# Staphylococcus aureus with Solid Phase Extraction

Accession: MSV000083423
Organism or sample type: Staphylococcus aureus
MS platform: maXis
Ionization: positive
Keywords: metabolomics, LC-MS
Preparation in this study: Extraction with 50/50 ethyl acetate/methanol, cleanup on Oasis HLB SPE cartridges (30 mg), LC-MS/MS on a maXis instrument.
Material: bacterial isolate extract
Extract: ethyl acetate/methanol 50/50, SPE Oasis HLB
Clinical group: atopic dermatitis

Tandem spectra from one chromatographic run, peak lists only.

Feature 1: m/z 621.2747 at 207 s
195.1170:7 227.9280:15 267.9379:9 284.1795:7 289.9429:13 290.9286:11 292.9244:15 296.9356:8 311.9407:11 333.9455:7 341.1793:7 351.9607:20 352.9586:7 353.9478:10 391.9619:9 393.9676:19 413.9830:17 417.1765:11 431.1934:8 455.9523:7 455.9908:23 476.0038:12 477.9881:19 481.1860:9 527.1812:7 540.0097:44 558.0146:12 621.2734:100

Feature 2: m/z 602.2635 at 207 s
83.0193:14 110.0734:15 116.0723:29 169.1290:10 181.0640:11 212.1360:15 215.0868:10 217.1330:100 218.1309:14 224.1403:11 230.1113:26 241.0929:14 243.0810:23 244.0999:10 245.1380:14 246.1362:16 263.1459:28 292.1376:11 340.1395:42 360.1979:36 374.1503:10 382.1155:14 459.2093:15 475.9908:13 487.2007:54 488.2086:13 509.2505:14 602.2678:68

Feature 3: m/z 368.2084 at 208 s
116.0701:100 117.0670:10 120.0778:19 136.0746:12 174.1234:10 184.1559:6 185.1646:17 188.1415:6 211.1455:5 213.1641:25 214.1660:5 217.0866:10 217.1338:30 236.1344:6 245.1349:12 246.1345:6 249.1330:5 251.1781:6 261.1207:6 278.1370:5 304.8718:6 311.2207:5 321.1176:6 329.2044:6 331.1973:7 337.1814:5 358.2081:12 360.1935:8

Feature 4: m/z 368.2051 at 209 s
116.0692:100 117.0728:4 118.0671:3 120.0418:3 120.0800:23 121.0818:6 133.0627:5 136.0730:6 137.0860:5 176.0738:5 185.1646:24 211.1384:5 213.1618:19 217.1299:26 229.1495:6 231.1523:4 245.1288:6 246.1266:7 261.1289:10 263.1340:4 265.1658:5 278.1413:5 324.0756:4 341.1769:3 358.1933:5 358.2169:5 359.2140:4 360.1869:4

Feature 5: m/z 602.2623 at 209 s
103.8991:18 114.0541:15 114.0963:18 116.0750:20 158.1003:16 188.1373:20 215.1364:15 217.1117:23 217.1314:51 229.0919:14 229.1534:17 241.1274:12 245.1276:86 257.1039:18 259.1371:15 263.1372:20 266.1011:20 302.0928:12 339.1438:15 340.0977:24 340.1304:61 360.1916:49 459.2124:12 460.2084:18 487.1958:56 502.2878:14 528.2946:12 602.2706:100

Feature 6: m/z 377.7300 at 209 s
86.0898:21 116.0538:11 174.0789:10 182.1648:12 185.1669:11 197.1267:26 204.0999:14 219.1523:14 220.1387:12 229.1505:100 230.1288:11 230.1592:27 231.1602:24 237.1640:10 255.1686:9 263.0912:12 265.1050:14 279.1484:17 282.1883:14 292.9403:11 317.1604:17 324.2198:13 335.1739:13 342.1779:11 343.0610:11 353.0968:10 355.7365:12 361.2298:17

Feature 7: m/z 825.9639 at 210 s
153.0935:11 163.0589:7 213.1230:10 213.9966:7 217.0800:8 229.9240:10 230.1047:9 233.1243:9 245.1167:13 250.8855:8 263.8976:8 266.8891:9 270.9050:10 331.1212:11 408.1671:9 422.1132:9 451.1926:9 451.9123:7 488.9113:8 522.3923:12 530.1988:8 549.2940:9 581.9232:25 596.2788:11 597.9437:11 693.9495:8 822.4517:19 825.9687:100

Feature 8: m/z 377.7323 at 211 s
169.1064:17 179.1454:14 183.1601:24 185.1658:25 186.1683:11 223.1496:10 229.1519:100 230.1547:27 231.1497:14 233.0680:14 233.0964:21 240.1676:10 247.1171:4 251.1724:12 255.1777:6 260.1660:8 266.1680:18 269.1675:17 302.8583:15 312.1845:48 325.1557:16 334.2428:16 335.1747:14 339.2067:18 347.2527:16

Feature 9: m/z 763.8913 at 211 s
116.0681:2 183.1504:4 211.1416:2 217.1340:5 226.1187:2 230.1109:5 230.1543:4 235.1403:3 240.1728:2 244.1271:100 245.0762:2 245.1273:12 246.1310:3 263.1393:5 271.1122:2 300.1209:3 317.1457:3 357.2109:7 360.1949:4 365.2071:6 367.1931:2 479.2700:2 507.2489:8 508.2562:2 577.3068:2 656.3181:10 657.3286:6 664.3130:2

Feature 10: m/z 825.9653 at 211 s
116.0683:9 173.1254:12 201.1231:39 210.0703:8 217.1346:46 218.1249:9 236.9503:7 245.1290:65 245.8904:8 246.1247:19 252.1367:7 255.1670:8 261.1275:10 262.1335:10 263.1335:15 275.1746:9 300.1871:16 301.1977:13 337.8918:9 360.1889:64 361.1926:20 463.2461:18 523.2641:9 707.3967:8 822.4545:40 823.4407:68 824.4467:20 825.9696:100

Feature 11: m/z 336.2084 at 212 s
86.0961:27 98.0590:5 120.0800:100 121.0835:7 126.0529:6 132.1006:78 133.1032:3 167.1193:9 169.1335:5 171.1476:41 172.1508:3 182.1188:3 183.1314:2 195.1133:18 197.1261:2 199.1441:31 200.1474:9 212.1388:4 217.1324:11 218.1376:3 245.1290:10 279.1717:6 294.1777:6 295.1819:2 296.1944:12 297.2097:4 314.1829:7 315.1905:5

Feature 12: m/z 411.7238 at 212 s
116.0688:100 117.0763:7 120.0795:24 121.0834:5 136.0755:5 173.1268:52 174.1264:5 185.0949:6 192.1827:5 201.1205:36 202.1276:5 217.1306:12 218.1290:9 235.1059:5 235.1474:6 237.1391:5 245.1231:17 261.1321:8 263.1216:10 264.1457:5 298.1686:8 300.1901:20 301.1888:9 304.1658:5 360.1856:30 361.1984:18 380.2004:12 397.2271:6

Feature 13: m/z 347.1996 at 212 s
86.0956:4 110.0711:6 171.1474:100 172.1519:8 181.0459:5 188.0672:11 199.1437:57 200.1446:6 214.1161:4 216.0560:4 217.0951:10 217.1321:15 221.1211:9 235.1090:10 236.1042:6 237.1150:4 245.1171:4 250.0779:5 279.1741:4 285.1206:11 286.1266:5 296.1898:4 311.1306:4 335.1701:4 336.1734:9 337.1538:4 342.1324:5 342.1761:4

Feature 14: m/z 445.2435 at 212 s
116.0679:8 120.0775:14 127.0789:15 136.0427:11 136.0749:42 201.1414:9 217.1314:33 229.1541:93 230.1577:25 233.1297:12 235.1438:92 236.1495:26 245.1279:44 246.1266:15 252.1352:13 254.1481:9 263.0654:10 263.1371:100 264.1412:11 270.1528:9 286.1723:23 314.1824:13 360.1902:12 365.2178:10 383.2238:80 384.2199:15 399.2018:23 445.2371:12

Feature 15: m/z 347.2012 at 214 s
120.0869:4 138.0502:3 150.0497:7 171.1482:100 172.1495:17 188.0666:7 191.1059:4 199.1164:5 199.1442:30 217.0937:14 217.1328:7 218.0985:5 229.0725:6 235.1082:5 236.1215:5 245.1308:5 268.1321:6 279.1883:7 285.1177:13 295.1003:8 313.1107:3 334.1504:4 334.1822:17 335.8293:4 336.1669:14 343.1815:5

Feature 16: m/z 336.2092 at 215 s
86.0958:42 91.0556:4 98.0587:22 120.0798:99 121.0839:8 132.1001:100 133.1038:11 143.1155:4 167.1153:16 169.1308:5 171.1479:34 172.1482:5 182.1100:6 185.1694:4 195.1152:19 196.1105:4 197.1300:10 199.1438:41 200.1428:5 212.1379:6 217.1326:20 245.1263:17 279.1706:11 294.1736:13 296.1970:29 314.1872:14 322.1819:3 326.1932:4

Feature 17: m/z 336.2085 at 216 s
86.0950:84 87.1013:10 98.0574:8 120.0795:100 126.0552:18 132.1000:97 167.1224:21 171.1470:79 183.1426:11 196.1083:11 197.1262:15 198.1616:8 199.1440:88 200.1494:14 212.1455:10 213.1276:10 217.1281:23 245.1242:21 276.1758:14 279.1661:14 289.1581:7 294.1806:16 296.1974:35 297.1978:13 314.1764:30 315.1938:9 317.2008:8 317.2452:9

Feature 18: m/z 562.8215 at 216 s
102.0586:7 118.0866:26 167.1174:7 171.1484:24 199.1090:28 199.1452:61 200.1450:6 217.1318:10 227.1034:28 229.1213:6 230.1112:29 240.1677:7 245.1247:18 261.1571:16 314.1785:7 327.1702:7 342.1811:22 343.1874:10 344.1820:100 345.1826:23 358.2089:11 365.2172:7 405.7079:7 427.2625:12 455.2689:15 472.2420:22 472.2881:12 486.2661:10

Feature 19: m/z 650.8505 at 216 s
135.0605:3 166.0904:3 173.1263:10 183.1482:4 201.1218:16 213.0870:4 213.1266:3 217.1346:5 229.1542:5 230.1130:100 231.1200:7 245.1256:5 246.1352:5 252.1332:6 300.1897:12 301.1988:6 337.2234:11 360.1952:7 365.2140:5 382.2298:3 435.2576:4 436.2247:3 436.2650:3 463.2491:8 464.2108:3 594.3301:6 595.3199:5 648.3409:4

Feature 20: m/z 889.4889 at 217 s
179.0390:23 217.1339:25 220.1078:29 229.1529:73 230.1615:24 245.1237:39 252.1215:21 286.1887:27 323.1785:30 383.2124:57 383.2356:100 384.2183:20 385.0907:19 386.2422:21 400.1813:31 403.1321:20 437.0339:26 449.2053:21 465.2322:24 491.3013:21 507.2637:21 530.3136:20 545.2208:28 627.3654:31 684.6257:19 715.2847:21 791.4059:24 889.4943:88

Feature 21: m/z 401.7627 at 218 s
111.0610:25 116.0706:61 128.0952:16 132.1007:24 166.0612:37 183.1472:36 211.1404:40 214.1058:21 223.1621:49 228.1678:14 229.1540:86 230.1587:15 231.9118:23 235.1391:40 244.9276:25 249.0525:17 251.1488:100 252.1472:40 261.1392:16 273.0815:14 298.1473:18 310.2140:15 318.1914:16 319.0505:17 319.2167:16 339.1117:19 341.1947:19 364.2142:15

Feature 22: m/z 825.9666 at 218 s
155.0009:8 155.0843:13 195.0935:8 197.1282:11 216.1443:9 217.1360:9 231.1201:10 244.1306:9 245.8807:10 246.8668:9 263.8954:8 293.8913:11 319.0978:9 325.2374:10 337.8985:10 357.9077:12 405.1703:10 417.2586:8 418.2143:10 427.9106:9 495.7500:8 583.3153:8 583.9198:9 695.9227:10 702.3254:9 809.9125:9 823.4640:18 825.9602:100

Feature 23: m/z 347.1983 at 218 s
154.0922:20 171.1472:100 197.1210:5 199.1418:21 217.0990:21 229.1502:34 251.1443:12 266.0553:7 276.1288:29 285.1067:16

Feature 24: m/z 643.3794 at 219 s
111.0432:15 155.0749:12 166.1295:12 183.1499:38 187.0331:12 211.1478:13 233.1369:17 244.0927:12 244.1254:22 245.1698:17 253.1712:11 308.1878:18 320.1169:12 341.2068:14 342.2437:43 343.2405:17 344.1805:12 351.1926:12 360.1971:20 372.2229:13 394.1842:11 398.1130:11 438.2716:13 473.2680:11 507.2390:14 583.3235:15 609.3689:12 643.3792:100

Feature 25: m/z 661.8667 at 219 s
86.0959:5 171.1507:6 199.1011:8 199.1417:5 200.1075:5 201.1170:4 230.1160:9 231.0975:5 236.0752:5 244.1219:7 245.1134:100 246.1124:13 296.1987:6 298.1776:7 342.1777:5 343.1898:9 373.1714:13 381.2343:4 395.2746:4 397.2454:15 455.2936:5 472.2983:5 478.2852:5 496.3109:21 497.3161:13 531.0998:5 540.0021:4 584.3301:6

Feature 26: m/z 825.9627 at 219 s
136.0736:9 189.0944:8 225.0053:7 228.1425:8 234.1594:9 236.9629:8 240.1007:8 245.8759:7 245.9031:12 263.8869:7 292.0397:7 355.9091:7 358.8855:9 433.9408:7 440.2601:7 451.9220:12 470.9157:6 510.2445:8 599.3344:6 610.4160:10 631.3737:9 638.3146:6 693.9028:9 693.9534:19 696.0073:6 732.2650:7 824.0071:7 825.9683:100

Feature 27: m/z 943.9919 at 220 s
211.0504:15 230.1070:14 242.1550:12 326.1706:11 349.1020:6 362.8101:16 367.2285:9 395.4828:19 434.9507:11 443.1162:7 462.1944:6 505.2207:9 508.1898:6 511.9097:12 529.2698:7 539.3002:9 552.2932:12 569.2513:8 581.2723:8 594.3123:10 666.9667:8 691.1187:11 745.3930:10 747.9047:10 751.2903:10 770.4727:11 895.9720:11 943.9907:100

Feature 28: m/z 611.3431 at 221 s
116.0672:22 169.1367:7 171.1184:7 178.1151:8 197.1296:8 211.1465:8 228.0870:7 230.1026:10 243.1497:9 244.1325:7 245.0641:7 245.1131:100 253.1854:9 260.1385:8 263.1377:7 287.1542:14 288.1524:7 289.1560:8 293.1838:7 296.2063:12 342.1737:9 347.1933:7 356.1540:9 393.2013:7 395.2656:10 491.2385:8 493.3188:11 561.2791:7

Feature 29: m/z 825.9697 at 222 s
171.1185:8 217.1341:10 226.9315:8 230.1138:12 247.8849:8 256.1429:8 257.0663:10 299.0823:9 317.9037:11 327.9836:8 329.1852:12 336.0693:8 337.8942:10 340.1559:11 343.1704:8 440.9600:10 467.9204:16 469.8885:13 567.6467:11 578.5570:9 581.9177:8 659.2881:8 693.9404:17 797.9001:8 822.0101:12 822.4206:9 823.4598:12 825.9747:100

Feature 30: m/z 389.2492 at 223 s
149.0227:8 154.9758:2 174.0581:7 229.1477:6 303.1729:7 309.2043:8 389.2501:100

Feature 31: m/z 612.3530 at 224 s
99.0395:15 166.0797:15 171.1538:24 181.1071:15 183.1078:22 199.1447:100 200.1415:18 209.0884:40 225.1492:17 227.0891:17 229.1201:34 245.1276:39 246.1400:19 253.1936:20 261.1655:18 295.1833:15 296.1978:15 298.2112:58 344.1745:75 345.1840:33 427.2533:23 455.2690:22 472.2359:22 472.2977:15 556.3318:15 583.3239:20 585.3030:19 609.8228:15

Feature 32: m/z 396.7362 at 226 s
99.0418:35 117.0916:26 155.0727:21 169.1196:18 171.1471:100 172.1136:35 172.1556:24 199.1127:12 199.1418:40 200.1470:15 222.0940:23 223.0083:10 223.9139:17 229.1499:36 235.0968:25 255.0501:18 298.1949:11 308.1507:21 316.1356:27 320.1929:39 333.1957:26 334.1700:35 335.1031:16 335.1642:24 341.1812:20 382.1711:44 395.1796:11 395.2272:13

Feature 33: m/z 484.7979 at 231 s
86.0984:43 121.0801:14 132.0983:100 133.1057:19 153.1343:15 171.1160:33 199.1075:75 217.1336:23 223.1853:15 236.1328:12 265.9699:15 279.1674:66 280.1591:35 296.1953:67 297.1889:29 298.1736:60 342.1769:21 343.1866:25 345.7059:34 346.1679:16 346.2119:15 376.2258:29 380.2341:16 397.2422:86 398.2509:21 419.6782:14 473.2726:71 474.2762:32

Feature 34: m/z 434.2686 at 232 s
76.9703:15 86.0928:25 120.0566:15 120.0828:22 132.1022:78 133.1021:14 167.1199:15 169.1316:26 171.1450:24 195.1087:15 197.1258:66 217.1347:18 247.1679:12 279.1715:52 280.0876:11 294.1777:20 295.1955:16 295.6861:14 296.1941:69 297.1882:30 342.1787:20 360.1953:12 367.2640:23 376.2173:19 393.2556:31 394.2523:24 395.2613:100 396.2569:23

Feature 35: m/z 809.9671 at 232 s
183.1140:4 185.9416:3 195.1168:6 197.1307:3 200.1359:6 228.1333:4 239.1751:3 251.1408:3 263.1355:36 266.1505:3 308.1913:4 311.2013:3 317.1967:2 360.1054:4 360.1920:100 361.1304:3 361.1941:32 362.2076:3 398.2178:3 419.0995:3 459.2601:7 460.2582:4 509.3055:3 636.3675:3 638.3385:4 640.3331:3 754.4626:3 764.4396:2

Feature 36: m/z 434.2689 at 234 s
86.0976:17 120.0837:24 132.1011:100 169.1294:46 170.1254:16 195.1121:11 197.1255:41 198.1315:18 211.1388:12 244.1516:11 295.1872:14 295.7035:14 296.1497:13 296.2003:58 296.6851:20 297.2042:16 302.2133:14 335.1676:15 342.1865:12 358.8317:12 367.2606:35 376.2249:12 380.9855:11 395.2621:87 395.9204:15 403.0994:13 413.2484:13 428.2668:11

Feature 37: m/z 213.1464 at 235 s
125.9833:17 170.9375:10 190.9737:10 213.1451:100

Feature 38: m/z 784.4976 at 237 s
166.0957:12 197.1335:11 211.1376:11 212.1343:15 213.1571:11 217.1256:21 228.1417:11 230.1108:14 245.1199:12 294.2050:15 300.0048:15 373.1808:17 376.2262:23 379.2634:13 429.2487:13 455.2238:15 461.1872:15 473.2239:34 473.2754:100 474.2479:13 474.2845:20 475.2734:17 553.2435:14 604.8406:11 625.0384:11 653.4243:17 676.3156:16 784.5002:63

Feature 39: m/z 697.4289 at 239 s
143.0042:7 199.0831:8 200.1373:10 203.0593:7 217.1090:7 217.1355:30 225.1605:7 228.1263:7 245.1119:95 246.1160:7 255.1128:7 266.1248:8 279.1652:13 342.1815:10 360.1835:11 376.2219:24 377.2188:8 391.6566:9 419.2350:9 473.2234:8 473.2730:100 474.2797:34 480.7585:8 583.3272:9 584.3188:11 650.0264:10 662.3331:7 697.4274:41

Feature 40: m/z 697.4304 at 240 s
126.0593:9 197.1636:13 202.1204:13 217.1191:16 225.1590:14 226.1633:8 245.1232:23 263.1397:8 279.1641:19 280.1473:9 330.2147:10 342.1460:9 343.1824:10 353.2231:12 373.1525:9 374.2508:9 378.2226:9 378.2519:9 422.2458:11 455.2652:10 473.2769:100 474.2852:16 475.2622:10 476.1398:10 583.2973:12 585.3126:10 607.3418:11 697.4291:54

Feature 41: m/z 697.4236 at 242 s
116.0636:14 197.1229:8 197.1694:11 217.1360:15 227.0990:11 229.1189:12 229.1427:11 243.0541:10 244.1278:10 249.0763:15 280.1697:8 294.1845:10 334.0020:10 340.1605:8 360.1930:8 361.1741:8 376.2357:19 386.2093:8 422.2342:11 441.2486:9 455.2215:10 473.2749:100 474.1143:11 474.2819:19 481.2648:9 545.3049:13 638.2608:10 640.3630:11

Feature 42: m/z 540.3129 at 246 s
120.0810:16 132.1024:37 169.1286:17 171.1407:16 181.0499:14 197.1264:33 250.9062:17 266.0911:16 279.1631:21 285.8689:14 292.1331:28 293.1359:15 294.1835:14 296.1940:23 310.1439:16 314.1779:16 342.1821:50 352.6965:14 381.2092:30 395.2628:25 409.2044:48 422.2168:14 473.2781:100 474.2740:23 480.2732:16 480.3474:16 507.4959:12 508.2725:57

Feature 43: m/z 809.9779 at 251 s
185.0630:5 195.1075:6 217.1282:10 218.1306:5 229.1516:5 237.1926:6 245.1250:14 274.1422:5 279.1653:8 279.1838:10 283.1328:6 308.1983:10 335.1401:5 342.1759:6 344.2036:6 376.2195:9 377.2266:6 381.2252:5 409.2416:6 441.2777:6 473.2753:100 474.2791:26 474.9344:5 475.2753:5 508.2945:5 572.3538:7 621.3470:5 639.3566:5

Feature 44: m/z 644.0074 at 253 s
200.1373:4 263.9118:9 285.1216:10 297.6828:6 303.0484:13 312.8005:10 340.1646:10 373.3383:11 429.6991:3 430.7911:9 439.2024:15 473.2926:10 559.1170:10 606.0323:13 644.0074:100

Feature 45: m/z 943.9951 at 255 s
116.0683:14 181.0819:9 188.0682:10 226.1228:7 229.1474:13 243.1332:8 244.0842:9 247.1308:10 298.0634:8 320.9346:8 381.1676:8 391.1562:10 440.2476:9 454.1923:7 493.0135:8 503.2608:7 512.7063:8 534.9150:8 588.2879:7 599.2934:8 777.8843:14 781.9129:11 808.4310:7 851.3990:14 902.0475:11 914.8872:10 931.4453:11 943.9916:100

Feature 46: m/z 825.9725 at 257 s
156.0186:10 158.9094:11 193.0628:10 215.0580:7 229.9118:8 233.0879:7 247.8978:7 263.8871:6 264.8777:9 266.8619:7 293.1783:9 321.9300:6 376.9232:8 411.2581:6 449.9061:12 467.8804:7 469.8138:8 553.0428:7 561.2434:8 581.9262:12 684.4056:6 689.9966:7 693.9525:15 709.9508:8 762.3428:7 768.8628:8 824.3162:8 825.9607:100

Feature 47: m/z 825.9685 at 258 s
173.0823:16 211.1038:10 229.1490:9 243.9340:14 247.8838:8 250.9062:8 253.9420:9 265.8676:8 282.9303:11 335.8392:7 339.9037:9 352.9537:14 357.9021:11 358.8955:10 359.9053:11 360.9197:7 469.9214:16 474.2601:10 487.9211:9 520.2139:10 561.8578:11 581.9246:8 691.2516:13 693.8775:7 693.9404:11 822.0331:9 822.4825:11 825.9745:100

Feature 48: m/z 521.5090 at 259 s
202.1174:14 229.9180:42 239.9547:59 256.9676:97 257.1169:60 319.9164:49 338.0768:100 408.2219:56 498.2591:51 505.3478:45 519.3011:36

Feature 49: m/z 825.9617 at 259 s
155.0656:5 217.1030:7 227.0051:9 245.8929:6 247.8861:5 250.9094:6 263.8938:8 264.8954:8 292.8391:5 321.9350:11 360.8877:11 375.9254:7 431.9385:7 441.9037:6 451.2894:6 469.9204:7 470.9511:8 475.2610:7 559.2502:6 563.9943:5 583.9299:6 625.0233:5 693.9167:5 694.9352:6 708.9111:7 711.3254:5 789.9874:7 825.9693:100

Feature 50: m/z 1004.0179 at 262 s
191.0273:9 257.1411:10 412.9813:7 488.7304:13 498.2599:13 510.7427:18 527.0522:13 600.3558:8 644.0182:14 656.3017:11 731.4553:9 735.2917:17 749.4044:7 883.3391:12 883.5894:11 889.7014:15 921.9850:11 929.1874:8 943.7328:11 943.8780:5 943.9316:10 944.0057:100 944.9837:23 976.8950:7 993.5951:4

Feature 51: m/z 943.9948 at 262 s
237.9518:7 299.0271:13 344.1867:7 382.1990:4 482.7720:9 525.1012:8 533.0919:6 574.2876:9 592.9401:3 596.7089:5 610.6771:8 675.1953:6 677.9684:10 683.7733:10 709.8401:9 746.3236:4 825.9703:6 850.9430:5 943.9911:100
